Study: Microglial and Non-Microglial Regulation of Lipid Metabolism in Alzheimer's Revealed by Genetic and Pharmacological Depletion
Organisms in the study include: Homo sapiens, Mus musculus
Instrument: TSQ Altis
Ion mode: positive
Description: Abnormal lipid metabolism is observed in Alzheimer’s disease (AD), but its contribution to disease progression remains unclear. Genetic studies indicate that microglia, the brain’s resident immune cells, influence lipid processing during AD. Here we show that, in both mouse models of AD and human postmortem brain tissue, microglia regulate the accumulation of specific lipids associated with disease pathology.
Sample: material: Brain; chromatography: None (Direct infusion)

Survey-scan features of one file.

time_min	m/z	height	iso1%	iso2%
5.90	971.9	1.9e5	-	-
5.91	633.9	2.8e5	-	-
5.91	624.2	2.6e5	-	-
5.91	642.0	2.4e5	-	-
5.91	918.1	1.3e5	-	-
5.93	904.5	2.9e5	-	-
5.93	960.6	2.6e5	-	-
5.93	611.8	2.5e5	-	-
5.93	836.1	2.4e5	-	-
5.93	664.1	2.4e5	-	-
5.94	920.5	3.0e5	-	-
5.94	882.8	3.0e5	-	-
5.94	640.4	2.9e5	-	-
5.94	604.5	2.8e5	-	-
5.94	607.7	2.4e5	-	-
5.94	634.9	2.2e5	-	-
5.94	999.3	2.0e5	-	-
5.94	951.2	2.0e5	-	-
5.95	650.5	2.9e5	-	-
5.95	940.5	2.8e5	-	-
5.95	846.7	2.7e5	-	-
5.95	825.0	2.7e5	-	-
5.95	603.9	2.6e5	-	-
5.95	927.5	2.4e5	-	-
5.95	976.5	2.4e5	-	-
5.95	630.5	2.3e5	-	-
5.95	996.0	2.2e5	-	-
5.95	973.7	2.1e5	-	-
5.95	687.1	1.5e5	-	-
5.97	877.4	2.9e5	-	-
5.97	895.8	2.8e5	-	-
5.97	622.3	2.7e5	-	-
5.97	673.1	2.7e5	-	-
5.97	869.9	2.4e5	-	-
5.97	957.3	2.4e5	91	-
5.97	964.0	2.3e5	-	-
5.97	938.0	2.3e5	-	-
5.97	887.9	2.2e5	-	-
5.97	886.7	2.2e5	-	-
5.97	932.1	1.2e5	-	-
5.98	899.5	3.0e5	-	-
5.98	862.0	2.5e5	-	-
5.98	960.3	2.2e5	-	-
5.98	949.2	1.5e5	-	-
5.99	901.1	2.8e5	-	-
5.99	706.5	2.8e5	-	-
5.99	868.5	2.8e5	-	-
5.99	916.2	2.7e5	-	-
5.99	667.8	2.6e5	-	-
5.99	713.8	2.5e5	-	-
5.99	889.9	2.5e5	-	-
5.99	988.4	2.3e5	-	-
5.99	623.5	2.3e5	-	-
5.99	939.7	2.1e5	-	-
5.99	965.7	2.1e5	-	-
5.99	628.0	2.0e5	-	-
6.01	674.7	2.8e5	-	-
6.01	846.0	2.8e5	-	-
6.01	677.0	2.8e5	-	-
6.01	873.1	2.6e5	-	-
6.01	879.4	2.5e5	-	-
6.01	987.2	2.2e5	-	-
6.01	714.9	2.2e5	-	-
6.01	705.1	2.2e5	-	-
6.01	885.1	1.8e5	-	-
6.02	707.6	2.9e5	-	-
6.02	709.8	2.5e5	-	-
6.02	995.2	2.0e5	-	-
6.03	645.8	2.7e5	-	-
6.03	961.5	2.6e5	-	-
6.03	985.7	2.5e5	-	-
6.03	688.2	2.3e5	-	-
6.03	969.8	2.1e5	-	-
6.03	672.8	2.1e5	-	-
6.05	942.6	2.6e5	-	-
6.05	981.5	2.5e5	-	-
6.05	639.7	2.5e5	-	-
6.05	821.9	2.2e5	-	-
6.05	925.9	1.9e5	-	-
6.05	937.0	1.9e5	-	-
6.05	607.6	1.6e5	-	-
6.06	990.7	2.9e5	-	-
6.06	905.5	2.7e5	-	-
6.06	887.5	2.5e5	-	-
6.06	602.1	2.4e5	-	-
6.06	858.9	2.4e5	-	-
6.06	639.0	2.3e5	-	-
6.06	989.0	2.2e5	-	-
6.06	997.0	2.2e5	-	-
6.07	986.5	3.0e5	-	-
6.07	649.5	2.6e5	-	-
6.07	718.8	2.2e5	-	-
6.07	951.4	2.2e5	-	-
6.09	898.3	2.7e5	-	-
6.09	610.6	2.6e5	-	-
6.09	984.8	2.3e5	-	-
6.09	998.8	1.8e5	-	-
6.10	984.5	3.0e5	-	-
6.10	895.4	2.6e5	-	-
6.10	623.4	2.4e5	-	-
6.10	703.2	2.2e5	-	-
6.10	980.8	2.0e5	-	-
6.11	702.3	2.9e5	-	-
6.11	936.6	2.7e5	-	-
6.11	878.7	2.6e5	-	-
6.11	756.8	2.5e5	-	-
6.11	868.1	2.4e5	-	-
6.11	877.9	2.2e5	-	-
6.13	899.9	2.8e5	-	-
6.13	649.2	2.8e5	-	-
6.13	847.2	2.7e5	-	-
6.13	957.6	2.4e5	-	-
6.13	950.4	2.2e5	-	-
6.13	699.9	2.2e5	-	-
6.13	968.3	2.2e5	-	-
6.13	831.1	1.8e5	-	-
6.14	672.5	2.9e5	-	-
6.14	630.8	2.8e5	-	-
6.14	729.0	2.2e5	-	-
6.14	889.0	2.1e5	-	-
6.14	726.0	2.1e5	-	-
6.15	727.2	2.2e5	-	-
6.15	936.0	2.0e5	-	-
6.17	865.7	2.9e5	-	-
6.17	704.2	2.4e5	-	-
6.17	608.1	2.3e5	-	-
6.17	664.4	2.3e5	-	-
6.17	876.8	2.3e5	-	-
6.17	884.6	2.2e5	-	-
6.17	646.2	2.1e5	-	-
6.17	668.6	1.8e5	-	-
6.18	688.6	2.9e5	-	-
6.18	675.1	2.9e5	-	-
6.18	689.9	2.6e5	-	-
6.18	926.4	2.6e5	-	-
6.18	671.7	2.6e5	-	-
6.18	716.5	2.5e5	-	-
6.18	914.2	2.3e5	-	-
6.18	620.0	2.3e5	-	-
6.18	843.0	2.2e5	-	-
6.18	908.0	2.2e5	-	-
6.18	959.8	2.0e5	-	-
6.18	634.0	1.9e5	-	-
6.18	986.9	1.9e5	-	-
6.18	970.3	1.8e5	-	-
6.18	994.1	1.6e5	-	-
6.19	617.1	2.7e5	-	-
6.19	622.8	2.5e5	-	-
6.19	721.1	2.4e5	-	-
6.19	972.1	2.3e5	-	-
6.19	938.0	2.2e5	-	-
6.19	727.9	2.2e5	-	-
6.19	708.0	2.0e5	-	-
6.21	729.9	2.8e5	-	-
6.21	976.8	2.6e5	-	-
6.21	933.0	2.3e5	-	-
6.21	602.0	2.3e5	-	-
6.21	989.5	2.1e5	100	-
6.21	953.3	2.0e5	-	-
6.22	876.2	2.9e5	-	-
6.22	847.1	2.9e5	-	-
6.22	870.7	2.8e5	-	-
6.22	623.8	2.6e5	-	-
6.22	714.4	2.6e5	-	-
6.22	866.2	2.5e5	-	-
6.22	993.2	2.5e5	-	-
6.22	688.4	2.3e5	-	-
6.22	867.0	2.3e5	-	-
6.22	879.2	2.2e5	-	-
6.22	612.4	1.9e5	-	-
6.23	892.0	2.9e5	-	-
6.23	706.8	2.6e5	-	-
6.23	716.0	2.5e5	-	-
6.23	666.6	2.4e5	-	-
6.23	940.0	2.4e5	-	-
6.23	936.3	2.1e5	-	-
6.23	883.8	2.0e5	-	-
6.23	973.0	1.9e5	-	-
6.23	919.2	1.5e5	-	-
6.25	720.8	2.9e5	-	-
6.25	958.1	2.7e5	79	-
6.25	950.1	2.4e5	-	-
6.25	956.8	2.2e5	-	-
6.25	672.9	2.0e5	-	-
6.26	903.9	2.5e5	-	-
6.26	622.5	2.5e5	-	-
6.26	916.9	2.0e5	-	-
6.26	639.9	2.0e5	-	-
6.27	887.5	2.4e5	-	-
6.27	926.1	2.2e5	-	-
6.27	928.9	1.9e5	-	-
6.29	698.8	2.8e5	-	-
6.29	642.9	2.6e5	-	-
6.29	702.0	2.3e5	-	-
6.29	641.9	2.3e5	-	-
6.29	925.1	2.3e5	-	-
6.29	924.2	2.1e5	-	-
6.29	965.0	2.0e5	-	-
6.29	971.1	1.7e5	-	-
6.30	941.7	2.7e5	-	-
